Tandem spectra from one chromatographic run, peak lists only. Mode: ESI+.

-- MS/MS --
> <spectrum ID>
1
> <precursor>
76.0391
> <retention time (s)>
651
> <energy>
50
                Mass    RelativeIntensity
=========================================
             56.1158                  665
             70.9636                  597
             73.2440                  596
             76.0392                  999

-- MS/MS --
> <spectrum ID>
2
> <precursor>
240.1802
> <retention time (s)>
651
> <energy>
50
                Mass    RelativeIntensity
=========================================
             59.5398                  999
             82.7900                  942
            193.3265                  958

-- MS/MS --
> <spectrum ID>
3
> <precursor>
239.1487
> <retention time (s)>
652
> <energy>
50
                Mass    RelativeIntensity
=========================================
             70.0651                  594
             88.0759                  633
             89.0599                  900
            131.1183                  999
            183.8047                  320

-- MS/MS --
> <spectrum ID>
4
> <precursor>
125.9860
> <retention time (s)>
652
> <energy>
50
                Mass    RelativeIntensity
=========================================
             42.5126                  330
             43.1669                  483
             66.4098                  444
             76.8778                  496
             89.7673                  372
            108.0449                  999

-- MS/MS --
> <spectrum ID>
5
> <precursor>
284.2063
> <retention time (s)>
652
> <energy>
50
                Mass    RelativeIntensity
=========================================
             63.2078                  999
             72.6881                  850
             91.6080                  926
            161.9261                  845
            177.8951                  810

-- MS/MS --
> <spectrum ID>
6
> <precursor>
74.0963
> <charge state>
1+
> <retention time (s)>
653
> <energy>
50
                Mass    RelativeIntensity
=========================================
             46.0651                   98
             74.0964                  999

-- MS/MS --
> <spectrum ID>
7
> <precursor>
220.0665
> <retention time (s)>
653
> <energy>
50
                Mass    RelativeIntensity
=========================================
             89.4828                  999
            147.1366                  831

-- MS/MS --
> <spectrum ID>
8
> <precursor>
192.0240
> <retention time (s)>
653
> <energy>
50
                Mass    RelativeIntensity
=========================================
             60.7152                  803
             62.9183                  944
             62.9816                  938
             74.4665                  876
             95.5225                  879
             99.8921                  765
            180.6681                  999

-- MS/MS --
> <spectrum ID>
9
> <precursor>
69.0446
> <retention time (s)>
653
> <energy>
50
                Mass    RelativeIntensity
=========================================
             40.3220                   94
             46.1044                  103
             69.0447                  999

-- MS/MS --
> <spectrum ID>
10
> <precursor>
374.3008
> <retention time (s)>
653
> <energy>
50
                Mass    RelativeIntensity
=========================================
             54.1442                  848
             57.2204                  821
             71.6841                  860
             79.7089                  940
            133.6421                  999
            138.8152                  955
            154.7449                  826
            172.6813                  870
            185.4890                  826
            197.1758                  862

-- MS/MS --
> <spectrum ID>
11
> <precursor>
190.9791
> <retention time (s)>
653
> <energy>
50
                Mass    RelativeIntensity
=========================================
             56.2362                  983
             84.3073                  999
             92.3982                  800
            127.8612                  956

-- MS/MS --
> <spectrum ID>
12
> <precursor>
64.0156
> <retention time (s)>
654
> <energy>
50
                Mass    RelativeIntensity
=========================================
             43.9952                  984
             57.5433                  999

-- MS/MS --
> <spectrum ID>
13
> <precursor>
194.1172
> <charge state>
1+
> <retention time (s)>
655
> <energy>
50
                Mass    RelativeIntensity
=========================================
             58.0652                  254
            107.0493                  195
            135.0440                  999
            135.9793                   86
            194.1165                  520

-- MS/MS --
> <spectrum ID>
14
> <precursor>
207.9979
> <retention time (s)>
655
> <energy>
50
                Mass    RelativeIntensity
=========================================
             49.7371                  927
             95.2373                  934
            114.5793                  868
            147.4212                  898
            151.7105                  999

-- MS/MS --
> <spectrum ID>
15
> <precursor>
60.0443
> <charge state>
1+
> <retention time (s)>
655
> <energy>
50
                Mass    RelativeIntensity
=========================================
             41.9282                    9
             42.0337                   26
             43.0178                  366
             44.4891                   10
             44.5268                   11
             60.0443                  999

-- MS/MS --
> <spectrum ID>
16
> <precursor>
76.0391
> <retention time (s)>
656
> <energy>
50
                Mass    RelativeIntensity
=========================================
             52.1400                  399
             52.2041                  370
             76.0394                  999

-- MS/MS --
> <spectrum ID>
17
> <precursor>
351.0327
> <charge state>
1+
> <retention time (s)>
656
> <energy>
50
                Mass    RelativeIntensity
=========================================
             59.0212                  399
             85.0285                  505
            116.9849                  799
            133.0082                  361
            157.9745                  606
            159.9902                  999
            287.0135                  517
            294.2505                  430
            315.0148                  949

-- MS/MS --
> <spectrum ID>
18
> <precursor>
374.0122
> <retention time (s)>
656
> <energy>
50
                Mass    RelativeIntensity
=========================================
            154.9391                  782
            182.9710                  999
            194.0590                  779
            280.2411                  881
            351.0603                  794

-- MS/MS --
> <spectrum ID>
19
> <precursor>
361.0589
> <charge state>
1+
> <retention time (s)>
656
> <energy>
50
                Mass    RelativeIntensity
=========================================
             51.7271                  198
             82.1524                  211
             83.0606                  206
            109.6159                  192
            140.5313                  203
            198.4004                  215
            214.0065                  999

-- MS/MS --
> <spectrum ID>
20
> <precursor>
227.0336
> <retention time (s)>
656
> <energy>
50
                Mass    RelativeIntensity
=========================================
             51.9448                  809
            123.0054                  943
            140.3920                  999
            140.5402                  890

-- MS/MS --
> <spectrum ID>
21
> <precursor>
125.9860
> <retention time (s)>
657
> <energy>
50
                Mass    RelativeIntensity
=========================================
             51.1180                  358
             60.1918                  393
             85.4814                  398
             88.8072                  349
            108.0441                  999

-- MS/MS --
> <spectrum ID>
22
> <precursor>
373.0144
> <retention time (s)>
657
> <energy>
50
                Mass    RelativeIntensity
=========================================
             85.0161                  304
            168.9891                  396
            174.2136                  302
            181.9729                  999
            212.0580                  335

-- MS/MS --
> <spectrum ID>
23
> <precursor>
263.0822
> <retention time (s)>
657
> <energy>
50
                Mass    RelativeIntensity
=========================================
             56.1947                  747
            178.4400                  999
            213.3174                  724
            263.0803                  826

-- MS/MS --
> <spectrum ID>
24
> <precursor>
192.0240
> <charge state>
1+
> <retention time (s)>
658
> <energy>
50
                Mass    RelativeIntensity
=========================================
             62.9816                  860
            158.0455                  484
            174.0145                  695
            174.9975                  999
            192.0239                  769

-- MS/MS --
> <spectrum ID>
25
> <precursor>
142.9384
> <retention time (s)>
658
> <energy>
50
                Mass    RelativeIntensity
=========================================
             52.8864                  216
             56.5112                  242
             60.3749                  210
             63.7919                  232
             72.0809                  353
             73.7543                  207
            100.1123                  999
            118.3713                  249

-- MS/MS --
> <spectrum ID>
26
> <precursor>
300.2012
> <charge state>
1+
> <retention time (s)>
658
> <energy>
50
                Mass    RelativeIntensity
=========================================
             51.5719                  843
             89.0594                  999
            118.8261                  811
            167.3391                  827
            201.6394                  879
            246.6936                  837

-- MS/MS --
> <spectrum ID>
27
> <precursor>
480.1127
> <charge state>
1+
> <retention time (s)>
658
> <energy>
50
                Mass    RelativeIntensity
=========================================
             81.3511                  999
            169.7842                  899
            240.3190                  888

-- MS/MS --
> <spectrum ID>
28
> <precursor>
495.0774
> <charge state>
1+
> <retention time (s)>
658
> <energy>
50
                Mass    RelativeIntensity
=========================================
             79.0593                  856
             84.0446                  791
            141.0258                  696
            148.0596                  960
            194.0125                  819
            258.0293                  999

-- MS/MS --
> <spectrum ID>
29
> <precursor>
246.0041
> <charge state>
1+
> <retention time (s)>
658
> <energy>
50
                Mass    RelativeIntensity
=========================================
             50.7615                  850
             62.9555                  921
             76.6845                  880
            116.4659                  831
            117.9833                  999
            148.4325                  974
            156.2932                  851
            193.9687                  882

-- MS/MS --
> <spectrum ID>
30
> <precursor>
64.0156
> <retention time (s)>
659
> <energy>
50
                Mass    RelativeIntensity
=========================================
             41.7860                  999
             41.8321                  863
             46.7271                  915
             48.6339                  876
             49.7296                  808
             51.4059                  936
             55.2357                  867
             56.3106                  893
             60.3239                  939

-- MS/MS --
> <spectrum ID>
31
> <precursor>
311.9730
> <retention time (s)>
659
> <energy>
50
                Mass    RelativeIntensity
=========================================
             54.8885                  337
             85.2369                  318
            114.7290                  335
            128.3144                  358
            164.9210                  999
            186.2058                  345
            219.5972                  373

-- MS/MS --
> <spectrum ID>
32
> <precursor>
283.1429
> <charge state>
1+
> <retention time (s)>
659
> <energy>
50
                Mass    RelativeIntensity
=========================================
             62.7917                  999
             69.5363                  770
            106.3631                  823
            139.2276                  770
            239.1049                  863

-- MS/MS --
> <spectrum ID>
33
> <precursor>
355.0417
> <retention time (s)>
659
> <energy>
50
                Mass    RelativeIntensity
=========================================
            226.0003                  999
            226.5736                  538
            353.3191                  513

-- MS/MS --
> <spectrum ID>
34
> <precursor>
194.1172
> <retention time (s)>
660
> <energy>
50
                Mass    RelativeIntensity
=========================================
             58.0651                  293
            107.0490                  317
            135.0438                  999
            194.1170                  534

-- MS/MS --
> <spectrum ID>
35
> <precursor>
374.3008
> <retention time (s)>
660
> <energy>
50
                Mass    RelativeIntensity
=========================================
             59.8912                  598
            244.9723                  999
            337.9903                  879
            352.0008                  598

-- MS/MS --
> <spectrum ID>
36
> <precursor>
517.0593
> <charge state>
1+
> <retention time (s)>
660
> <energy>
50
                Mass    RelativeIntensity
=========================================
            229.9106                  861
            240.7750                  649
            280.0129                  999
            399.0585                  663

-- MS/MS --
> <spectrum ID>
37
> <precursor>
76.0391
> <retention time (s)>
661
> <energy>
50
                Mass    RelativeIntensity
=========================================
             45.1474                  490
             76.0393                  999

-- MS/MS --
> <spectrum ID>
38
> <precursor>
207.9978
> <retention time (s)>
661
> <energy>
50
                Mass    RelativeIntensity
=========================================
            107.7154                  963
            107.7257                  954
            121.3645                  999

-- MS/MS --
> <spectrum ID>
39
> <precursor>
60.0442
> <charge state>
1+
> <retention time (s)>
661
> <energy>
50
                Mass    RelativeIntensity
=========================================
             42.0336                   27
             43.0178                  357
             60.0443                  999

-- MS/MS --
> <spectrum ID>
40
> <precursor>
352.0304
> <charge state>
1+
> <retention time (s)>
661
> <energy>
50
                Mass    RelativeIntensity
=========================================
             67.8130                  468
            112.6199                  496
            158.9728                  999
            251.6124                  489
            316.0113                  740

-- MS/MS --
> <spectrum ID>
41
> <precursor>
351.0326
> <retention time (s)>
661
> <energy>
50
                Mass    RelativeIntensity
=========================================
             85.0284                  648
            116.9845                  660
            159.9903                  999
            315.0125                  780

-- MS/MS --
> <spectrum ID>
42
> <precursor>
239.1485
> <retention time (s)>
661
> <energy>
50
                Mass    RelativeIntensity
=========================================
             70.0651                  581
             88.0758                  470
             89.0601                  988
            131.1180                  999
            143.1046                  285
            152.0376                  522
            183.7990                  264

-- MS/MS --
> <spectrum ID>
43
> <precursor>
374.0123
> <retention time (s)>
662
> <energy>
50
                Mass    RelativeIntensity
=========================================
            113.0694                  869
            182.0141                  907
            182.9702                  999
            192.8676                  821
            335.1212                  845
            337.9911                  901

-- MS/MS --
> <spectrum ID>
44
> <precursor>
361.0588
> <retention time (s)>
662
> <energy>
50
                Mass    RelativeIntensity
=========================================
             61.9352                  192
             84.8968                  202
             86.0417                  200
             91.9594                  243
            132.9443                  262
            214.0058                  999
            242.1131                  213
            301.7017                  226

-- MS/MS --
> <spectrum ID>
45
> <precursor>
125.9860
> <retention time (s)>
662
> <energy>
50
                Mass    RelativeIntensity
=========================================
             51.7332                  400
             52.7267                  451
             53.7012                  367
             81.3799                  607
             84.9596                  502
            108.0446                  999

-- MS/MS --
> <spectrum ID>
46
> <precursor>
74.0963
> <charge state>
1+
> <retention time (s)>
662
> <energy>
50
                Mass    RelativeIntensity
=========================================
             46.0651                  107
             74.0964                  999

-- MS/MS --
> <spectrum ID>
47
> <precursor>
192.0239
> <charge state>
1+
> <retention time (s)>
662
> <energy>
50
                Mass    RelativeIntensity
=========================================
             62.9817                  942
            174.0134                  701
            174.9970                  709
            192.0242                  999

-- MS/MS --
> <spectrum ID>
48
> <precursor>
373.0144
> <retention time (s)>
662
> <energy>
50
                Mass    RelativeIntensity
=========================================
             83.8892                  429
            111.0232                  450
            181.9723                  999
            288.2278                  434

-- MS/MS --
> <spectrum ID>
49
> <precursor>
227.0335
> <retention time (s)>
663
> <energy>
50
                Mass    RelativeIntensity
=========================================
             79.0346                  645
             84.2749                  605
            108.2661                  580
            140.0017                  999

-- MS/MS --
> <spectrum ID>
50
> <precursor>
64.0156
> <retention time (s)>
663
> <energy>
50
                Mass    RelativeIntensity
=========================================
             57.8873                  934
             59.3760                  969
             60.0607                  999
             62.3183                  927

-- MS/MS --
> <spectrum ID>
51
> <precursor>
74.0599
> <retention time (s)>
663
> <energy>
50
                Mass    RelativeIntensity
=========================================
             46.0650                  999
             74.0600                   80

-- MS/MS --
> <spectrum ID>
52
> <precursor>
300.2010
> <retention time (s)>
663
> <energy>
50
                Mass    RelativeIntensity
=========================================
             53.0396                  904
             69.0509                  890
            145.8636                  975
            200.9577                  879
            205.0456                  999
            257.2452                  982

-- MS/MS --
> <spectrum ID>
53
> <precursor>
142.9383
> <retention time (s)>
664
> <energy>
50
                Mass    RelativeIntensity
=========================================
             52.2503                  311
             59.1855                  303
             62.4022                  320
             64.4574                  299
             72.0807                  697
             93.6756                  290
            100.1122                  999

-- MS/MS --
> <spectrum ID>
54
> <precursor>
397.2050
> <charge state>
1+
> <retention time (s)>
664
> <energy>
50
                Mass    RelativeIntensity
=========================================
             71.0998                  577
            113.9796                  725
            269.1102                  999
            397.2090                  941

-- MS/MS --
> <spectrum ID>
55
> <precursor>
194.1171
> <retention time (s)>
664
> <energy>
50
                Mass    RelativeIntensity
=========================================
             58.0653                  247
             68.0010                   76
            107.0487                  138
            135.0438                  999
            194.1165                  429

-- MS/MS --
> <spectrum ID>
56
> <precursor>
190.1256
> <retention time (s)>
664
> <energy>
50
                Mass    RelativeIntensity
=========================================
             53.5817                  756
             87.7665                  696
            134.0624                  819
            142.1253                  813
            170.2447                  763
            190.1276                  999

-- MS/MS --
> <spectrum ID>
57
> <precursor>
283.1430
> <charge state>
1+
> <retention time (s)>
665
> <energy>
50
                Mass    RelativeIntensity
=========================================
             84.9160                  698
             85.0764                  736
             92.9119                  719
            140.9749                  999
            201.8224                  618
            206.0127                  675

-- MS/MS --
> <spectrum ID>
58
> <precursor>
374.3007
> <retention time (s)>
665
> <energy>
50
                Mass    RelativeIntensity
=========================================
             55.6181                  898
             82.6245                  793
             86.0964                  946
            101.1188                  907
            160.5282                  793
            183.5386                  782
            189.3195                  999
            230.5264                  851

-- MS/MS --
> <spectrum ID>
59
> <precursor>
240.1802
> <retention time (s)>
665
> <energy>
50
                Mass    RelativeIntensity
=========================================
             50.9486                  805
             87.0670                  760
             94.5714                  999
            153.8405                  720
            162.6342                  777

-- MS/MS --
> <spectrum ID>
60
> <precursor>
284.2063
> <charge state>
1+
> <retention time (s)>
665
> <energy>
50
                Mass    RelativeIntensity
=========================================
             65.6861                  999
            103.4364                  890
            227.1997                  921

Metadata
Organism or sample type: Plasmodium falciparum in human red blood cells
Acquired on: Thermo Orbitrap Exploris 240
Run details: dose: 41 µM; strain: PfD7-GFP; material: red blood cells; time: 12 h; health: infected; chromatography: HILIC; Atlantis Premier BEH Z-HILIC (100 x 2.1mm, 1.7um)
Title: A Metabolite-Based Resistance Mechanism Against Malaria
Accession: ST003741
